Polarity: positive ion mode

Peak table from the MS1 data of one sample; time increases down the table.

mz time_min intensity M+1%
254.088 2.87 1.2e1 -
189.126 2.88 2.8e1 -
117.931 2.89 7.7e0 -
171.997 2.90 1.0e1 -
158.004 2.91 2.8e1 -
143.037 2.91 7.1e0 -
303.881 2.91 6.5e0 -
328.189 2.93 1.7e1 -
319.137 2.93 5.3e1 -
182.976 2.93 1.3e1 -
145.931 2.96 1.7e1 -
100.510 2.96 1.0e1 -
186.959 2.97 3.6e1 -
112.960 2.98 1.8e1 -
112.018 2.99 1.5e1 -
100.507 3.00 1.1e1 -
141.960 3.01 5.2e1 -
258.873 3.01 6.1e0 -
229.151 3.02 1.5e1 -
115.969 3.03 1.4e1 -
143.042 3.03 8.1e0 -
112.012 3.04 1.3e1 -
241.890 3.04 8.1e0 -
111.982 3.04 1.9e1 -
206.053 3.09 1.6e1 -
375.181 3.10 9.0e0 -
331.196 3.10 1.2e1 -
116.069 3.11 8.1e0 -
187.082 3.11 8.1e0 -
139.997 3.12 8.3e0 -
265.158 3.14 2.1e1 -
143.960 3.14 1.3e1 -
100.510 3.14 8.1e0 -
111.021 3.15 3.4e1 -
182.965 3.15 1.0e1 -
186.956 3.15 3.5e1 -
102.010 3.15 1.2e1 -
156.979 3.15 1.1e1 -
142.973 3.16 1.1e1 -
193.933 3.16 6.5e0 -
